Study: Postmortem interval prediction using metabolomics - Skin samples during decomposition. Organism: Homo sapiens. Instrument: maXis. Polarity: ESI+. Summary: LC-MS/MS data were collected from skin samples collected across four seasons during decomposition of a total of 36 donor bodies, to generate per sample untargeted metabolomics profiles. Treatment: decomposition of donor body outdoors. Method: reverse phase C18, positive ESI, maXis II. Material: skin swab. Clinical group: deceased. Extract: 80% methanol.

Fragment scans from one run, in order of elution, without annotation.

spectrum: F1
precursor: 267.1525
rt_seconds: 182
mz: [123.0777, 167.0938, 173.0553, 178.9988, 191.0604, 206.0410, 211.0716, 231.1309, 233.1010, 249.1155, 250.1541, 262.1043, 267.1528]
intensity: [17, 14, 10, 12, 13, 19, 3, 21, 11, 36, 9, 18, 100]

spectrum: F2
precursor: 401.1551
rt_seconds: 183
mz: [105.0337, 132.1010, 159.1231, 167.0729, 168.0751, 197.0533, 199.1143, 202.0603, 204.0814, 205.0086, 205.0359, 205.0823, 215.0375, 217.0732, 231.0379, 238.0422, 248.0869, 255.1404, 263.0566, 263.1030, 271.1141, 293.0846, 294.0780, 307.0883, 309.0842, 315.0530, 316.0933, 319.0938, 328.1233, 331.1186, 341.1031, 351.1135, 363.2249, 371.1583, 383.1239, 383.1499]
intensity: [22, 29, 25, 91, 35, 19, 20, 25, 23, 27, 26, 18, 24, 40, 27, 21, 24, 23, 20, 21, 23, 22, 29, 37, 39, 43, 21, 19, 20, 29, 19, 100, 25, 29, 31, 19]

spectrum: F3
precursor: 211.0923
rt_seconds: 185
mz: [95.0652, 105.0390, 110.0273, 149.0604, 150.0679, 165.1098, 166.0844, 169.0889, 179.0601, 211.0927]
intensity: [3, 5, 4, 9, 6, 3, 3, 4, 2, 100]

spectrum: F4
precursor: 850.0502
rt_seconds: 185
mz: [95.0398, 167.0760, 181.0813, 203.0912, 232.9283, 245.9463, 256.9496, 290.0879, 299.9313, 317.9400, 319.9250, 323.1520, 335.0029, 339.9340, 357.9271, 440.2227, 445.0231, 459.0743, 470.0750, 543.9271, 563.9789, 591.9769, 635.9591, 650.1063, 655.9288, 657.1617, 659.2330, 675.9531, 675.9758, 695.9299, 713.0480, 807.5154, 807.8574, 808.0004, 808.1934, 808.9672]
intensity: [8, 6, 6, 6, 6, 6, 11, 6, 11, 8, 7, 6, 6, 7, 7, 7, 9, 7, 6, 15, 9, 7, 6, 7, 8, 6, 6, 15, 14, 6, 6, 9, 12, 100, 6, 12]

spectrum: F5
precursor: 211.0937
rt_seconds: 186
mz: [91.0553, 97.0645, 105.0334, 109.1054, 111.1209, 123.0742, 135.1154, 139.1164, 148.9760, 149.0581, 151.0886, 152.1523, 165.0964, 174.1316, 175.1471, 178.0470, 193.0688, 193.1415, 193.1595, 211.0921]
intensity: [3, 3, 4, 4, 3, 4, 6, 2, 3, 12, 2, 3, 4, 2, 6, 4, 2, 4, 9, 100]

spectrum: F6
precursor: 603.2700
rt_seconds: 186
mz: [227.0580, 228.0668, 245.0718, 263.0817, 415.0540, 415.1620, 416.1664, 433.1714]
intensity: [10, 3, 19, 20, 4, 100, 18, 3]

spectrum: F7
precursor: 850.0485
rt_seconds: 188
mz: [131.0677, 175.0740, 219.1015, 225.9323, 234.9720, 285.1702, 295.1017, 299.9288, 337.0893, 347.1556, 352.9928, 359.9168, 359.9409, 417.2372, 451.9540, 453.7044, 469.9959, 474.1523, 512.2669, 523.9471, 527.2299, 543.9500, 563.8161, 563.9722, 591.1406, 609.1154, 655.9371, 675.9902, 679.5701, 807.8655, 807.9089, 808.0032, 808.9346, 808.9758, 846.4949, 850.0398]
intensity: [7, 7, 6, 7, 7, 7, 6, 10, 6, 6, 7, 6, 10, 7, 12, 7, 7, 5, 6, 5, 6, 7, 9, 7, 8, 6, 7, 18, 7, 8, 14, 100, 6, 9, 6, 43]

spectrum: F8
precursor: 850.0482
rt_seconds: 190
mz: [159.1187, 181.0503, 193.1189, 201.1268, 227.9285, 265.9907, 268.9110, 271.0927, 276.1711, 300.1097, 303.1196, 319.9391, 329.9793, 337.9509, 344.9453, 391.9161, 413.2661, 431.9385, 465.2647, 505.1654, 563.9581, 625.1055, 648.9468, 655.9722, 656.0150, 675.6536, 675.9545, 807.2558, 807.7828, 807.8549, 807.9909, 808.9359, 809.0042, 809.8513, 823.4304, 850.0380]
intensity: [9, 9, 7, 8, 12, 7, 7, 10, 7, 8, 9, 8, 11, 12, 8, 9, 9, 8, 9, 8, 9, 7, 9, 10, 11, 8, 19, 8, 11, 9, 100, 10, 20, 10, 10, 54]

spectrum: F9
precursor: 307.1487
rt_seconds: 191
mz: [127.0427, 143.0543, 167.1074, 172.0391, 233.0368, 272.1485, 289.0515, 289.1352, 291.1117, 305.1255]
intensity: [87, 95, 90, 65, 75, 100, 83, 48, 81, 79]

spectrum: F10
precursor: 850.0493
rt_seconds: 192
mz: [149.0924, 159.0832, 167.1049, 189.1304, 207.1725, 242.0411, 245.0054, 245.9375, 247.9487, 253.9237, 275.0648, 277.9500, 297.1985, 313.8605, 319.9064, 319.9301, 320.9249, 327.9689, 371.2455, 385.1208, 483.1923, 509.2139, 583.9932, 594.3011, 599.1028, 601.2662, 675.9826, 695.8773, 695.9398, 807.8218, 807.8655, 808.0007, 808.9927, 809.0355, 813.3043, 850.0414]
intensity: [7, 12, 7, 8, 8, 11, 9, 8, 8, 8, 9, 10, 8, 9, 8, 17, 11, 9, 11, 7, 10, 8, 9, 8, 7, 8, 31, 7, 14, 8, 15, 100, 41, 18, 8, 67]

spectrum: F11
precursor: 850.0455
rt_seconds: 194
mz: [127.0976, 134.0992, 167.0973, 175.9763, 218.0991, 236.9591, 245.9370, 270.9146, 299.8632, 318.0966, 321.1154, 339.9257, 349.1745, 357.9629, 359.9433, 363.1856, 376.1965, 379.9513, 385.0855, 388.9457, 435.2523, 465.7524, 467.2715, 495.1361, 505.1524, 543.9729, 563.2948, 563.9545, 566.6404, 583.9763, 675.8995, 675.9769, 681.0784, 773.3498, 808.0004, 808.9955]
intensity: [9, 10, 11, 18, 12, 9, 11, 10, 10, 10, 9, 9, 11, 9, 12, 9, 9, 12, 9, 10, 11, 10, 10, 13, 12, 15, 9, 16, 11, 9, 17, 22, 9, 11, 100, 29]

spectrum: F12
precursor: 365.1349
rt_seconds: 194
mz: [107.0822, 162.0613, 167.0549, 181.0842, 189.1170, 195.0958, 208.0905, 211.0866, 217.0526, 221.0454, 235.1350, 243.0958, 251.1025, 255.1767, 260.1183, 297.1463, 319.2235, 335.1459, 340.1892, 343.1599, 349.7969, 363.1111, 363.2424, 365.1307]
intensity: [3, 2, 4, 2, 4, 2, 2, 2, 2, 2, 2, 1, 2, 3, 3, 3, 1, 2, 1, 1, 1, 3, 2, 100]

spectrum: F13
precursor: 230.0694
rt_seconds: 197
mz: [105.0331, 105.0700, 106.0351, 107.0491, 137.0105, 144.9987, 145.0206, 149.0561, 150.0643, 151.0607, 157.8664, 160.9781, 161.9847, 162.9981, 163.0259, 179.0078, 181.0347, 181.0990, 185.1131, 197.0121, 198.0152, 207.0175, 207.0562, 207.0783, 211.0609, 211.0926, 212.0972, 213.1008, 214.1072, 214.9889, 215.0222, 216.0321, 218.9944, 225.0480]
intensity: [84, 9, 34, 10, 10, 10, 15, 28, 57, 10, 6, 21, 10, 10, 28, 17, 29, 4, 9, 59, 11, 12, 18, 6, 5, 10, 16, 17, 6, 18, 100, 7, 9, 28]

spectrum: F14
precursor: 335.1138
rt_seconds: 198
mz: [105.0328, 106.0409, 126.0574, 137.0972, 149.0584, 160.9872, 163.0295, 174.0998, 175.0962, 178.9729, 214.9990, 215.0229, 225.0705, 230.0526, 246.1696, 249.0454, 267.0031, 267.0545, 278.1294, 285.0793, 286.0714, 315.1157, 316.2079, 319.1221, 333.1650]
intensity: [67, 96, 83, 13, 54, 46, 63, 65, 62, 41, 41, 46, 100, 79, 32, 41, 33, 85, 37, 51, 16, 73, 51, 60, 44]

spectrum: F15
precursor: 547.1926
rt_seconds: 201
mz: [230.1858, 232.9896, 233.0827, 234.0643, 237.0602, 261.0922, 275.0997, 276.0964, 303.1087, 307.0988, 317.0254, 319.1194, 335.1716, 336.1837, 337.0004, 337.1031, 337.2084, 338.1114, 339.0813, 365.1455, 366.1528, 545.1451]
intensity: [5, 5, 16, 4, 3, 4, 4, 4, 4, 3, 4, 5, 4, 4, 3, 100, 6, 23, 7, 6, 3, 4]

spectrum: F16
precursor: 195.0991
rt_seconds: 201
mz: [109.0635, 121.1024, 129.0516, 137.0894, 162.0691, 195.0968]
intensity: [23, 8, 10, 9, 9, 100]

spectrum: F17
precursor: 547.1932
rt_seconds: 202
mz: [95.0629, 181.0504, 196.0990, 233.0358, 233.0777, 235.0858, 236.9303, 335.0993, 335.1671, 337.1046, 337.1654, 338.1097, 339.0941, 339.1186, 407.0666]
intensity: [4, 4, 3, 3, 21, 5, 3, 3, 4, 100, 4, 24, 3, 5, 3]

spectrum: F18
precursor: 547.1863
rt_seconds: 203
mz: [163.0577, 189.0403, 233.0755, 234.0350, 234.0756, 319.9092, 335.1781, 336.1956, 337.1040, 338.1081, 339.0920, 365.1268, 377.1594]
intensity: [3, 3, 11, 3, 4, 4, 3, 4, 100, 23, 5, 4, 3]

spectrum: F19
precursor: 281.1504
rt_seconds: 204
mz: [143.1057, 160.9910, 165.0484, 166.0765, 169.0559, 183.0642, 183.0797, 185.1008, 185.1609, 189.0697, 197.0610, 198.0753, 199.0778, 205.1290, 209.0625, 210.0691, 211.0743, 212.0444, 213.0768, 221.1325, 225.0450, 225.0838, 228.1404, 229.1327, 233.1032, 235.1344, 236.1346, 237.1947, 241.2490, 245.1400, 247.1193, 251.0771, 265.0755, 265.1628, 267.0430, 279.1568]
intensity: [8, 12, 9, 17, 12, 12, 12, 8, 8, 8, 26, 9, 13, 16, 13, 15, 100, 15, 10, 8, 11, 30, 9, 9, 8, 13, 13, 12, 10, 12, 7, 9, 11, 11, 9, 12]

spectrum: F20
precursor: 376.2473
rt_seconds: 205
mz: [149.0319, 149.0501, 150.0609, 170.9729, 179.0720, 185.0802, 190.0630, 203.0927, 214.1172, 221.0812, 232.0002, 234.1032, 254.1524, 321.1339, 336.1042, 341.1908, 359.2263, 363.1243, 373.1200, 376.2428]
intensity: [6, 12, 4, 1, 6, 4, 4, 5, 5, 4, 8, 3, 3, 6, 4, 9, 4, 4, 2, 100]

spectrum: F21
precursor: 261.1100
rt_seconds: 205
mz: [76.0389, 82.0633, 99.0492, 121.0699, 122.1086, 125.0907, 151.0450, 165.9597, 185.1128, 235.0751, 255.0376]
intensity: [52, 17, 34, 70, 100, 60, 69, 70, 57, 49, 64]

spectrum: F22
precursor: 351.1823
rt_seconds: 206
mz: [151.0959, 175.0708, 177.0955, 235.0390, 235.0977, 235.1215, 237.0785, 251.1308, 267.0546, 275.1674, 293.1245, 314.2182, 331.1519, 332.1663, 333.1952, 334.1510, 334.1946, 347.1248, 348.3466, 349.1607, 349.2353]
intensity: [10, 22, 33, 15, 100, 23, 22, 29, 35, 40, 18, 23, 23, 14, 21, 29, 19, 26, 6, 46, 23]

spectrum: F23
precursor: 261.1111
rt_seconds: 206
mz: [99.0799, 153.0292, 157.1078, 192.1078, 201.2062, 203.0439, 245.0440, 261.1137]
intensity: [12, 13, 10, 13, 14, 9, 9, 100]

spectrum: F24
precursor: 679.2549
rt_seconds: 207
mz: [101.0414, 107.0527, 109.0643, 121.1036, 155.0859, 169.0846, 173.0919, 177.1355, 181.0412, 185.0420, 217.0800, 245.1524, 253.1607, 255.1226, 325.1453, 328.9565, 335.1432, 335.1872, 336.1452, 337.0229, 337.1034, 338.1098, 349.1600, 353.1097, 363.1716, 365.0624, 365.1325, 366.1422, 366.2019, 367.1453, 373.0848, 394.2413, 397.0375, 487.1043, 560.2850, 629.3536]
intensity: [5, 5, 4, 4, 5, 4, 4, 4, 5, 7, 5, 4, 5, 4, 4, 4, 4, 4, 6, 7, 63, 7, 4, 5, 4, 5, 100, 32, 5, 9, 4, 5, 4, 5, 4, 4]

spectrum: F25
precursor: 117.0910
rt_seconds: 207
mz: [116.0699, 117.0898]
intensity: [13, 100]

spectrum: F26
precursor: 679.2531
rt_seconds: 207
mz: [91.0554, 109.0624, 125.0947, 163.0664, 180.0280, 185.0938, 187.1390, 188.1259, 189.1716, 219.1458, 285.1349, 294.1314, 295.1096, 307.1081, 323.1545, 331.2018, 335.1765, 337.0525, 337.1029, 337.1850, 338.0121, 338.0781, 338.1107, 339.0583, 363.1263, 364.1838, 365.1318, 365.1898, 366.1396, 367.1302, 367.2135, 395.2600, 473.3179, 504.0328, 526.2889, 544.3537]
intensity: [5, 4, 5, 5, 4, 7, 6, 5, 7, 7, 4, 5, 5, 5, 5, 6, 6, 4, 75, 5, 5, 5, 11, 4, 6, 5, 100, 10, 20, 4, 7, 5, 4, 6, 4, 6]

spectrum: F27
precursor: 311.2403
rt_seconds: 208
mz: [85.0684, 95.0321, 112.0916, 149.0991, 151.0149, 159.0172, 167.0995, 167.1175, 181.1241, 189.0909, 190.0978, 193.0905, 207.0556, 212.1023, 226.0940, 226.1552, 227.1509, 233.0628, 236.1412, 237.1536, 258.0906, 258.2539, 283.0229, 291.1749, 292.1082, 293.1727, 293.2028, 293.9439, 294.0729, 294.1765, 294.2096, 294.2944, 295.0933, 309.0216, 309.1725]
intensity: [34, 31, 100, 22, 31, 35, 18, 27, 26, 31, 19, 12, 12, 22, 35, 26, 26, 11, 30, 18, 27, 26, 38, 30, 13, 17, 37, 13, 15, 22, 37, 10, 7, 8, 27]

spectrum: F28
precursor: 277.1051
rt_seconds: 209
mz: [141.0985, 145.0266, 163.0907, 164.9861, 171.0992, 185.1384, 211.0537, 225.0407, 233.1069, 233.1385, 241.1376, 260.2076, 274.8132]
intensity: [45, 51, 70, 59, 30, 100, 42, 31, 54, 53, 39, 46, 33]

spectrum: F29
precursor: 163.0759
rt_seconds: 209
mz: [105.0205, 105.0346, 135.0854, 145.0660, 163.0775]
intensity: [13, 9, 6, 11, 100]

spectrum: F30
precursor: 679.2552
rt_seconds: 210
mz: [93.0331, 109.0455, 117.0616, 149.0594, 150.0743, 151.0558, 152.0264, 159.0664, 180.0958, 181.0483, 193.0522, 211.0953, 239.1253, 243.0934, 253.1747, 273.0572, 337.0146, 337.0507, 337.1033, 337.1643, 337.2070, 338.1082, 352.2221, 363.0605, 363.1319, 365.0265, 365.0668, 365.1323, 366.1390, 367.1409, 383.1223, 395.1345, 469.1210, 571.3337, 597.9564, 679.2650]
intensity: [5, 5, 5, 4, 4, 4, 5, 6, 4, 7, 5, 5, 5, 6, 7, 4, 6, 7, 60, 4, 7, 10, 4, 4, 4, 5, 5, 100, 34, 9, 5, 6, 6, 5, 5, 5]

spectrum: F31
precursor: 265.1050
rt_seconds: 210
mz: [95.0515, 177.1630, 196.1065, 204.1434, 229.1363, 248.1376, 249.1442, 249.1778, 253.0550, 253.1718, 256.0928, 258.0769, 262.1226, 265.1062]
intensity: [12, 5, 6, 6, 3, 4, 4, 3, 6, 5, 4, 5, 6, 100]

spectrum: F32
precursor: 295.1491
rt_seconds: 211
mz: [95.0777, 106.0301, 123.0861, 132.0794, 133.0539, 135.1166, 149.0359, 149.0637, 155.0750, 163.0273, 164.0533, 173.0996, 195.1737, 197.1002, 198.1603, 201.0385, 211.0993, 212.0945, 213.0905, 214.2213, 214.9755, 219.0797, 235.1321, 237.2114, 248.1143, 259.1335, 261.1837, 263.1635, 277.0556, 278.1910, 293.1418, 293.2181]
intensity: [13, 18, 5, 9, 19, 16, 16, 50, 16, 14, 13, 17, 14, 14, 11, 26, 100, 42, 12, 4, 12, 14, 15, 14, 16, 17, 20, 14, 8, 14, 28, 20]

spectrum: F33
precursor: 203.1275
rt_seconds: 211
mz: [95.0876, 97.0981, 101.0524, 121.0473, 121.1029, 130.8329, 139.1083, 157.1263, 161.1267, 167.1048, 185.1055, 188.9997, 203.1248]
intensity: [14, 17, 9, 13, 7, 5, 18, 23, 7, 13, 7, 7, 100]

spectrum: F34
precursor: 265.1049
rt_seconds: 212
mz: [95.9457, 99.0652, 164.0671, 166.9010, 182.0952, 189.0636, 205.1223, 233.1454, 235.0842, 249.1482, 263.1241, 265.1084]
intensity: [10, 13, 10, 14, 11, 12, 12, 5, 8, 18, 7, 100]

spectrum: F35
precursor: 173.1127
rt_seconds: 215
mz: [85.1031, 95.0404, 95.0856, 113.0812, 113.0970, 114.0631, 114.0830, 119.0759, 127.0635, 137.0959, 138.0763, 150.0166, 154.1255, 155.0887, 173.1164]
intensity: [14, 18, 83, 15, 50, 15, 17, 23, 12, 100, 31, 16, 20, 20, 52]

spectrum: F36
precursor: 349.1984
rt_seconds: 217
mz: [103.0574, 117.0653, 163.0880, 179.0659, 181.0416, 181.0831, 183.1012, 193.0738, 207.0581, 207.1067, 210.0961, 245.1137, 249.1067, 251.0947, 277.2019, 285.0684, 286.2233, 288.1587, 293.2026, 313.1747, 315.1772, 319.1367, 329.2055, 347.0854, 347.1382, 347.1724, 347.1998]
intensity: [34, 73, 38, 36, 20, 41, 33, 67, 30, 73, 45, 36, 59, 35, 55, 67, 17, 26, 46, 39, 31, 44, 26, 42, 100, 68, 38]

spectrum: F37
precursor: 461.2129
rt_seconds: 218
mz: [118.0873, 146.1063, 158.1310, 165.0388, 172.0625, 193.1189, 195.0370, 211.0402, 211.0748, 212.0608, 216.1538, 239.0986, 251.1635, 256.1446, 272.1863, 277.1271, 281.1548, 282.0723, 282.0980, 282.1688, 283.1496, 293.1523, 300.1769, 302.1678, 305.1696, 307.1493, 309.2120, 317.1100, 329.1114, 425.2084, 444.2366, 446.2294, 451.1730, 459.0831, 459.2943, 461.2119]
intensity: [10, 8, 12, 8, 11, 9, 8, 10, 33, 13, 12, 11, 10, 8, 14, 7, 100, 9, 7, 12, 9, 7, 22, 10, 12, 8, 9, 7, 10, 9, 7, 8, 10, 8, 8, 9]

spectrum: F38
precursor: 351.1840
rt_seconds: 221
mz: [85.0664, 99.0480, 151.0873, 165.0558, 165.1295, 167.1103, 172.0793, 181.0406, 183.0430, 189.0775, 211.1371, 221.0846, 227.1314, 233.1618, 235.0868, 237.1489, 245.0974, 249.0385, 251.1479, 275.1640, 283.0797, 309.1253, 310.0758, 315.2340, 324.0302, 329.3168, 332.2127, 332.3683, 333.1300, 335.1288, 335.1881, 349.0955, 349.1274, 349.1577, 349.1982, 351.1803]
intensity: [19, 21, 16, 6, 23, 13, 16, 15, 21, 6, 38, 12, 13, 16, 10, 17, 17, 9, 22, 6, 14, 16, 16, 15, 12, 13, 15, 5, 13, 6, 9, 14, 18, 37, 33, 100]

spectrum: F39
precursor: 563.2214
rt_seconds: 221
mz: [102.0561, 111.0816, 178.1152, 192.0309, 194.1057, 249.1053, 250.1079, 251.1151, 254.1024, 267.0453, 281.0411, 283.0588, 283.1542, 289.0860, 301.0389, 301.0710, 310.2434, 335.1861, 337.1036, 338.0157, 338.0470, 338.1085, 338.2034, 339.1194, 339.1602, 349.1105, 355.0311, 355.0742, 365.1205, 374.2251, 386.1716, 453.2050, 463.2521, 493.1331, 561.3410, 563.2237]
intensity: [8, 7, 6, 5, 5, 20, 6, 15, 7, 8, 5, 6, 9, 4, 6, 6, 6, 6, 100, 7, 5, 30, 5, 12, 5, 5, 5, 7, 5, 5, 5, 5, 5, 6, 5, 5]

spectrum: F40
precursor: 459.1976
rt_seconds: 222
mz: [158.0820, 159.0822, 173.0863, 177.1068, 223.1301, 224.1897, 227.1199, 233.0198, 233.0768, 234.0675, 235.9351, 238.1646, 249.1113, 249.1475, 267.0512, 273.2014, 286.9911, 288.1458, 295.0916, 295.1358, 299.1866, 300.1700, 319.1051, 321.1655, 321.2280, 325.1249, 348.1159, 353.2254, 399.0673, 401.7542, 409.1787, 423.2498, 423.2909, 424.2670, 440.2756, 457.3022]
intensity: [15, 24, 10, 25, 11, 13, 20, 15, 90, 22, 7, 19, 100, 13, 13, 21, 12, 21, 14, 17, 15, 11, 18, 13, 21, 20, 9, 11, 15, 15, 22, 16, 12, 17, 8, 11]
